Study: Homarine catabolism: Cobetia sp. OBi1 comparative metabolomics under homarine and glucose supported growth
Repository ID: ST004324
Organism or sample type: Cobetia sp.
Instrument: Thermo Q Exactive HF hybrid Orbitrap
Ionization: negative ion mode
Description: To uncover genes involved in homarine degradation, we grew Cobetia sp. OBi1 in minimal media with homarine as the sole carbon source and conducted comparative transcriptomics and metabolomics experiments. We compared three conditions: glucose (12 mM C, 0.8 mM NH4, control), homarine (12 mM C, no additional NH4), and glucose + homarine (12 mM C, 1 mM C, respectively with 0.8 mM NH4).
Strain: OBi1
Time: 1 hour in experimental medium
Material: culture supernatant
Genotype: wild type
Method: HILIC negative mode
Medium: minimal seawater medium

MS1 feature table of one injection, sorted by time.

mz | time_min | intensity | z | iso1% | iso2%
256.891 | 18.41 | 8.5e4 | - | - | -
151.051 | 18.41 | 8.5e4 | - | - | -
127.014 | 18.41 | 7.5e4 | - | - | -
147.030 | 18.41 | 7.2e4 | - | - | -
135.019 | 18.41 | 5.7e4 | - | - | -
249.970 | 18.41 | 4.8e4 | - | - | -
89.013 | 18.43 | 1.3e5 | - | - | -
244.905 | 18.43 | 9.4e4 | - | - | -
242.105 | 18.43 | 6.7e4 | - | - | -
203.057 | 18.43 | 6.5e4 | - | - | -
200.057 | 18.44 | 6.0e4 | - | - | -
154.959 | 18.46 | 6.9e4 | - | - | -
283.630 | 18.46 | 6.6e4 | - | - | -
176.082 | 18.46 | 5.8e4 | - | - | -
224.930 | 18.46 | 5.6e4 | - | - | -
152.035 | 18.46 | 5.6e4 | - | - | -
164.939 | 18.48 | 6.5e4 | - | - | -
169.051 | 18.48 | 6.1e4 | - | - | -
146.024 | 18.49 | 6.5e4 | - | - | -
228.051 | 18.49 | 4.9e4 | - | - | -
61.001 | 18.52 | 3.5e5 | - | - | -
76.987 | 18.52 | 2.9e5 | - | - | -
76.003 | 18.52 | 2.2e5 | - | - | -
98.035 | 18.52 | 1.2e5 | - | - | -
200.094 | 18.52 | 1.2e5 | - | - | -
151.062 | 18.52 | 1.0e5 | - | - | -
137.046 | 18.52 | 1.0e5 | - | - | -
174.078 | 18.52 | 9.9e4 | - | - | -
104.024 | 18.52 | 8.0e4 | - | - | -
162.030 | 18.52 | 6.2e4 | - | - | -
294.904 | 18.52 | 6.0e4 | - | - | -
85.040 | 18.52 | 5.9e4 | - | - | -
258.922 | 18.52 | 5.1e4 | - | - | -
160.062 | 18.54 | 1.1e5 | - | - | -
254.920 | 18.54 | 1.0e5 | - | - | -
241.085 | 18.54 | 7.2e4 | - | - | -
158.072 | 18.54 | 6.7e4 | - | - | -
172.976 | 18.54 | 6.3e4 | - | - | -
109.941 | 18.55 | 1.9e5 | - | - | -
214.080 | 18.57 | 3.9e5 | - | - | -
